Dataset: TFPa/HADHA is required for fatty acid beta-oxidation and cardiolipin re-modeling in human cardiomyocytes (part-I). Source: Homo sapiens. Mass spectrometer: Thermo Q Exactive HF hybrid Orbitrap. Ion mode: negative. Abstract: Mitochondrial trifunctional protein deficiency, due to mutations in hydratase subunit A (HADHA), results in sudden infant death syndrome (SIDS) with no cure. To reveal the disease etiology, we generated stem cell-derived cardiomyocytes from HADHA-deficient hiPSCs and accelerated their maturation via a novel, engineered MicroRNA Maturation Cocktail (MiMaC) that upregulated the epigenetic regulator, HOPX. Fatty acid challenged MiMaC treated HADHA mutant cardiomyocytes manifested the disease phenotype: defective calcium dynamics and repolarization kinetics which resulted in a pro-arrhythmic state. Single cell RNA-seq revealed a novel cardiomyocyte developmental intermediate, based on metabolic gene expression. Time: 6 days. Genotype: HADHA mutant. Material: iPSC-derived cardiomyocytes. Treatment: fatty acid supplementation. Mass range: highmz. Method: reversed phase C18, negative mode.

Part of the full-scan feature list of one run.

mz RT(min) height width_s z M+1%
1554.1859 6.79 2.7e5 3 1 98
1584.1714 6.80 7.4e5 4 1 102
1595.2815 6.80 1.6e5 3 1 89
1363.8836 6.80 1.5e5 4 1 77
1592.2713 6.80 2.9e5 3 1 54
1562.1908 6.81 1.3e6 3 1 99
1590.2672 6.82 5.0e5 3 1 108
1374.1654 6.82 2.0e5 3 1 92
1565.2477 6.83 2.7e5 2 1 61
1218.1367 6.84 2.4e5 4 1 108
1217.1366 6.84 1.9e5 4 - -
1337.8687 6.85 1.8e6 4 1 77
1397.8907 6.85 8.2e5 4 1 87
1373.8451 6.85 6.4e5 4 1 77
1383.8740 6.85 3.8e5 4 1 73
1400.8651 6.85 2.1e5 4 1 76
1465.8787 6.85 1.7e5 4 1 88
1419.8729 6.85 1.8e5 4 1 81
1239.2823 7.04 4.0e5 3 1 79
1264.3017 7.04 3.2e5 3 1 120
1237.2833 7.04 2.5e5 3 1 113
1247.3117 7.05 2.6e5 3 1 121
1250.3107 7.05 2.4e5 3 1 61
1249.3111 7.06 3.4e5 3 - -
1688.4026 7.24 3.7e5 4 1 109
1674.3860 7.24 2.1e5 4 1 110
1321.3302 7.49 2.9e5 3 1 128
1338.3198 7.51 4.2e5 3 1 122
1313.3005 7.51 3.8e5 4 - -
1315.2995 7.51 2.5e5 4 1 67
1311.3014 7.51 2.4e5 4 1 119
1314.3005 7.52 3.3e5 4 - -
1412.3406 7.92 4.9e5 4 1 134
1385.3210 7.92 3.3e5 4 1 132
1395.3501 7.92 1.8e5 4 1 130
1369.9202 7.95 5.4e5 6 1 84
1391.9020 7.95 1.9e5 5 1 87
1467.9312 8.00 3.0e5 7 1 90
1499.9160 8.00 1.8e5 3 1 99
1475.8759 8.01 1.7e5 4 1 93
1417.9168 8.01 1.6e6 4 1 86
1395.9342 8.04 5.6e6 5 1 86
1519.9660 8.04 4.0e5 3 1 109
1497.9793 8.05 2.3e6 5 1 90
1503.8859 8.05 2.8e5 5 - -
1493.9467 8.05 1.3e6 5 - -
1496.9606 8.05 2.2e5 5 - -
1499.9888 8.06 1.0e6 5 1 32
1593.9218 8.06 1.6e5 4 - -
1441.9242 8.07 1.7e5 3 - -
1466.9176 8.08 2.4e5 5 - -
1608.9429 8.08 1.8e5 4 1 51
1459.9015 8.08 1.6e5 3 1 105
1504.8896 8.08 1.5e5 5 1 74
1421.9497 8.09 4.8e7 4 1 89
1443.9309 8.09 9.0e6 4 1 85
1494.9499 8.09 1.3e6 4 1 48
1525.9344 8.09 7.7e5 3 1 101
1519.9294 8.09 4.2e5 3 1 79
1528.9125 8.09 4.0e5 5 1 69
1421.7422 8.09 3.3e5 4 1 77
1465.9124 8.09 2.8e5 4 - -
1506.9240 8.09 2.5e5 4 1 83
1607.9392 8.09 1.9e5 5 - -
1601.9198 8.09 1.7e5 5 1 91
1471.9585 8.09 6.9e6 10 1 91
1501.8905 8.09 4.0e5 5 1 87
1422.1571 8.09 3.2e5 4 1 83
1511.9182 8.09 3.1e5 4 1 91
1468.4419 8.13 3.5e5 5 - -
1547.8973 8.13 3.6e5 3 - -
1432.9334 8.13 3.0e5 2 - -
1448.3010 8.13 2.0e5 4 - -
1487.9308 8.13 1.5e5 6 - -
1466.9423 8.14 3.9e5 5 - -
1382.9650 8.15 1.5e5 2 - -
1517.6507 8.15 1.5e5 2 - -
1459.4483 8.16 1.6e5 3 1 112
1447.9648 8.16 1.5e8 4 1 89
1447.7519 8.16 1.0e6 4 1 81
1448.1786 8.16 1.0e6 4 1 86
1485.9131 8.16 3.5e5 6 1 69
1448.2400 8.16 3.5e5 4 2 244
1449.3050 8.16 1.8e5 2 - -
1627.9408 8.16 1.6e5 4 - -
1469.9455 8.17 1.4e7 6 1 90
1545.9294 8.17 9.6e5 4 1 78
1467.4402 8.17 7.6e5 4 2 94
1548.8924 8.17 4.8e5 4 1 64
1447.6888 8.17 3.5e5 5 - -
1453.9760 8.17 3.3e5 5 1 36
1468.9489 8.17 2.1e5 4 - -
1551.9475 8.19 9.6e5 5 1 98
1537.9275 8.19 4.3e5 5 1 77
1527.9070 8.19 3.9e5 3 - -
1547.9453 8.19 3.3e5 3 - -
1532.9406 8.19 3.2e5 5 1 69
1628.9398 8.19 2.0e5 3 - -
1530.9541 8.19 1.5e5 3 - -
1492.9351 8.20 2.0e5 5 - -
1634.9565 8.20 1.5e5 4 - -
1491.9306 8.21 2.3e5 4 - -
1528.9046 8.22 3.1e5 3 1 91
1409.9507 8.22 4.2e5 5 1 98
1633.9589 8.22 1.5e5 4 - -
1554.9260 8.23 4.8e5 8 - -
1473.9804 8.25 2.3e7 5 1 93
1495.9616 8.25 5.8e6 4 1 91
1563.9489 8.25 2.3e5 5 1 92
1573.9538 8.25 1.7e5 6 - -
1519.9539 8.25 1.7e5 7 - -
1571.9503 8.25 3.0e5 4 - -
1556.9221 8.25 1.9e5 8 - -
1558.9550 8.25 1.9e5 5 1 84
1581.9450 8.26 2.8e5 6 - -
1517.9439 8.26 2.6e5 5 - -
1577.9671 8.27 5.9e5 5 1 93
1580.9450 8.27 3.8e5 6 - -
1555.9244 8.27 3.5e5 8 - -
1572.9531 8.27 2.8e5 5 - -
1518.9464 8.27 2.1e5 6 - -
1659.9723 8.27 1.5e5 5 1 103
1435.9656 8.28 1.4e6 4 1 89
1469.3663 8.28 4.0e5 3 1 138
1459.9553 8.28 1.7e5 5 1 34
1461.3367 8.30 6.0e5 3 1 91
1486.3552 8.30 4.3e5 3 1 141
1457.9472 8.30 3.9e5 5 1 93
1459.3365 8.30 3.3e5 3 1 122
1371.9332 8.31 4.5e5 7 1 84
1393.9144 8.31 1.5e5 5 1 84
1419.9320 8.36 1.2e6 5 - -
1524.9962 8.36 1.8e5 5 - -
1401.9615 8.36 1.5e5 4 1 24
1522.9832 8.36 9.5e5 4 - -
1420.9353 8.38 1.0e6 5 - -
1521.9798 8.38 9.5e5 4 - -
1397.9492 8.38 3.9e6 5 1 84
1499.9957 8.38 3.3e6 4 1 93
1523.9887 8.38 4.9e5 4 - -
1474.9832 8.38 5.6e6 6 - -
1496.9658 8.38 1.5e6 4 - -
1461.9878 8.38 2.4e5 4 1 96
1578.9717 8.38 1.9e5 4 - -
1513.9334 8.40 1.9e5 5 1 96
1527.9479 8.40 4.2e5 5 1 99
1335.3439 8.40 2.0e5 4 1 122
1423.9658 8.40 2.0e7 6 1 87
1445.9466 8.40 4.6e6 4 1 87
1503.9061 8.40 2.9e5 4 1 95
1467.9285 8.40 1.9e5 5 - -
1508.9391 8.40 1.6e5 4 1 72
1527.0183 8.46 1.8e5 5 - -
1550.9115 8.46 1.6e5 1 - -
1526.0082 8.48 1.9e5 5 - -
1434.9624 8.48 1.6e5 3 - -
1449.7663 8.49 7.5e5 5 1 78
1468.9535 8.49 3.3e5 5 2 144
1449.7042 8.49 2.6e5 5 - -
1449.9803 8.49 1.1e8 5 1 89
1547.9467 8.49 8.1e5 5 - -
1450.1943 8.49 7.8e5 4 1 86
1450.2561 8.49 2.4e5 4 2 243
1470.4608 8.50 3.0e5 4 - -
1502.1557 8.50 1.7e5 5 1 71
1471.9614 8.50 1.3e7 6 1 93
1540.9555 8.50 4.1e5 5 - -
1451.2595 8.50 2.3e5 5 2 133
1500.1541 8.50 1.5e5 5 1 133
1555.9550 8.50 5.2e5 12 - -
1534.9501 8.50 3.0e5 6 - -
1549.9575 8.50 2.8e5 7 - -
1550.8970 8.50 2.5e5 2 - -
1487.9209 8.50 2.2e5 7 1 101
1629.9435 8.50 2.2e5 6 - -
1551.9211 8.50 2.1e5 3 1 50
1553.9664 8.52 1.1e6 6 1 84
1548.9512 8.52 6.8e5 5 - -
1539.9455 8.52 4.3e5 6 - -
1494.9417 8.52 2.9e5 6 - -
1535.9657 8.52 2.5e5 7 1 41
1550.9219 8.52 1.8e5 2 - -
1630.9549 8.52 1.7e5 2 - -
1529.9187 8.53 3.9e5 7 1 94
1541.9519 8.53 1.8e5 7 1 45
1493.9399 8.53 2.7e5 7 - -
1635.9633 8.53 1.7e5 4 1 93
1532.9232 8.54 1.5e5 4 1 70
1621.9566 8.54 1.5e5 6 1 97
1411.9656 8.57 2.5e5 4 1 87
1475.9961 8.58 2.3e7 3 1 93
1497.9773 8.58 6.2e6 4 1 95
1579.9820 8.58 6.5e5 4 1 92
1556.9411 8.58 5.6e5 8 1 85
1582.9592 8.58 4.1e5 4 - -
1573.9675 8.58 3.3e5 1 1 96
1519.9581 8.58 2.4e5 4 1 91
1565.9640 8.58 2.4e5 4 1 102
1560.9685 8.58 1.9e5 5 1 108
1475.7759 8.58 1.7e5 1 1 91
1661.9904 8.58 1.6e5 4 1 97
1584.9603 8.58 1.5e5 5 1 49
1437.9812 8.61 1.1e6 4 1 94
1459.9653 8.61 3.1e5 5 1 85
1583.9583 8.61 3.0e5 5 - -
1457.9864 8.61 2.3e5 5 1 89
1562.3737 8.64 5.3e5 4 1 93
1535.3546 8.64 4.4e5 4 - -
1543.3842 8.64 2.2e5 4 1 148
1539.3513 8.64 1.6e5 4 - -
1534.3562 8.66 3.3e5 4 - -
1560.3741 8.66 2.9e5 4 1 143
1536.3546 8.66 4.0e5 4 1 83
1533.3550 8.66 2.0e5 4 - -
1373.9489 8.67 2.3e5 6 1 80
1527.0079 8.67 2.1e5 6 - -
1502.0121 8.69 3.6e6 5 1 92
1523.9941 8.69 1.2e6 5 1 91
1463.9989 8.69 2.7e5 6 1 91
1399.9648 8.71 1.5e6 6 1 86
1421.9474 8.72 4.7e5 5 1 87
1448.9661 8.74 1.7e6 6 - -
1529.9538 8.74 1.8e5 4 1 93
1425.9813 8.77 8.2e6 6 1 90
1447.9626 8.77 2.0e6 5 - -
1533.9349 8.77 3.2e5 9 1 62
1528.0270 8.78 4.0e5 4 1 94
1495.9605 8.78 2.9e5 8 - -
1410.3640 8.78 2.9e5 3 1 104
1409.3591 8.78 2.0e5 3 - -
1551.9732 8.78 1.8e5 7 - -
1490.9459 8.78 1.6e5 6 - -
1424.3818 8.78 1.5e5 3 1 111
1543.9689 8.78 1.5e5 7 1 50
1452.8310 8.79 1.6e5 2 - -
1496.9643 8.80 2.6e5 8 - -
1471.4730 8.80 2.0e5 4 1 52
1470.9534 8.80 1.6e5 8 - -
1451.9961 8.80 5.6e7 5 1 89
1473.9770 8.80 1.1e7 6 1 91
1555.9813 8.80 1.1e6 5 1 86
1549.9624 8.80 5.5e5 6 1 109
1531.9360 8.80 4.8e5 8 1 97
1452.2106 8.80 4.0e5 5 1 75
1541.9639 8.80 3.6e5 5 1 99
1451.7820 8.80 3.6e5 5 1 83
1536.9692 8.80 2.7e5 7 1 90
1631.9695 8.80 1.8e5 7 1 95
1623.9669 8.80 1.5e5 8 1 105
1638.9950 8.81 2.3e5 8 - -
1560.9604 8.84 2.0e5 10 1 39
1637.9891 8.84 1.9e5 8 - -
1478.0113 8.86 7.3e6 6 1 87
1558.9597 8.86 4.6e5 9 1 82
1499.9932 8.90 2.0e6 6 1 89
1581.9993 8.90 2.5e5 5 1 91
1460.0027 8.90 2.2e5 8 1 95
1584.9743 8.90 1.8e5 5 1 78
1439.9981 8.92 2.3e5 7 1 88
1607.3756 8.97 1.5e5 3 1 149
1634.3941 8.97 2.6e5 3 1 153
1504.0294 9.00 1.3e6 5 1 91
1526.0113 9.00 4.7e5 5 1 91
1466.0145 9.00 2.0e5 6 1 81
1375.9662 9.05 1.8e5 8 1 85
1423.9637 9.08 3.1e5 6 1 85
1427.9978 9.09 3.9e6 5 1 87
1449.9789 9.09 1.3e6 5 1 90
1401.9812 9.09 9.2e5 5 1 87
1530.0432 9.09 1.5e5 6 1 100
1454.0128 9.12 9.3e6 5 1 89
1476.9973 9.12 2.6e6 5 1 60
1458.0252 9.12 3.5e5 5 1 20
1559.0021 9.12 3.4e5 4 - -
1535.9543 9.12 2.4e5 5 - -
1475.9937 9.13 3.0e6 5 - -
1457.0219 9.13 1.3e6 5 - -
1557.9987 9.13 3.7e5 4 - -
1533.9537 9.13 3.1e5 5 1 104
1560.9734 9.13 3.0e5 5 1 82
1559.9932 9.13 2.3e5 5 - -
1497.9746 9.13 1.5e5 6 - -
1480.0277 9.18 1.8e6 5 1 92
1502.0101 9.18 5.9e5 6 1 94
1507.0491 9.26 1.9e5 9 - -
1693.4252 9.26 1.7e5 3 - -
1694.4249 9.27 1.5e5 3 - -
1506.0453 9.28 2.2e5 10 - -
1684.3955 9.28 1.5e5 4 1 87
1403.9987 9.37 1.2e6 5 1 83
1425.9812 9.37 4.1e5 5 1 87
1377.9832 9.37 1.8e5 5 1 84
1430.0148 9.40 6.8e5 6 1 87
1451.9965 9.40 2.8e5 7 1 86
1456.0302 9.45 8.8e5 6 1 92
1478.0117 9.45 3.3e5 6 1 88
1482.0451 9.48 2.4e5 7 1 87
1264.0294 11.91 2.3e5 2 1 98
1223.9165 12.01 2.6e5 13 - -
1224.9163 12.03 1.5e5 11 - -
1222.9147 12.04 2.4e5 13 - -
1262.0126 12.04 2.4e5 2 1 94
1205.8890 12.13 1.8e5 11 1 105
1290.1529 12.15 5.2e5 2 1 98
1304.1684 12.15 1.1e6 2 1 105
1280.1239 12.15 5.0e5 2 1 102
1326.1893 12.18 2.4e5 2 1 102
1257.0535 12.19 5.3e5 14 1 63
1247.9335 12.19 3.7e5 10 1 106
1331.0943 12.19 2.2e5 18 1 46
1374.1433 12.19 1.6e5 20 - -
1250.9381 12.19 1.5e5 15 - -
1372.2293 12.21 3.9e6 2 1 107
1358.2145 12.21 1.8e6 2 1 103
1348.1862 12.21 1.5e6 2 1 107
1376.2180 12.21 2.6e5 2 1 56
1256.0508 12.22 5.5e5 14 - -
1442.1775 12.22 2.0e5 24 1 117
1430.0962 12.22 1.8e5 19 1 119
1370.1372 12.22 9.9e5 20 1 113
1328.0903 12.22 5.7e5 18 1 115
1249.9363 12.22 2.7e5 11 - -
1259.0557 12.22 1.6e5 13 1 35
1484.2241 12.23 1.8e5 24 1 126
1293.0306 12.23 1.5e5 13 - -
1440.2936 12.26 2.0e6 2 1 114
1426.2782 12.26 9.5e5 2 1 109
1416.2494 12.26 7.5e5 2 1 107
1406.1076 12.28 2.0e5 14 - -
1292.0280 12.29 1.5e5 13 - -
1508.3560 12.31 5.0e5 2 1 116
1494.3403 12.31 2.3e5 2 1 119
1484.3137 12.31 1.6e5 2 1 116
1407.1173 12.38 1.9e5 5 1 98
1552.3038 12.38 1.6e5 24 1 125
1208.2999 12.45 5.4e5 4 1 91
1222.3148 12.45 5.3e5 3 1 97
1250.3458 12.48 4.5e5 4 1 97
1236.3305 12.48 2.2e5 4 1 91
1264.3614 12.49 5.2e5 3 1 97
1306.4082 12.52 3.8e5 4 1 101
1292.3925 12.52 3.5e5 4 1 102
1278.3771 12.52 1.9e5 4 1 94
1320.4240 12.54 1.5e5 4 1 111
1334.4393 12.55 3.5e5 4 1 99
1348.4549 12.55 3.4e5 4 1 103
1376.4863 12.57 2.7e5 4 1 112
1362.4706 12.57 1.5e5 4 1 104
1390.5016 12.59 2.8e5 3 1 111
1418.5338 12.61 2.1e5 4 1 110
1432.5494 12.61 2.1e5 4 1 109
1475.5994 12.67 1.5e5 5 - -
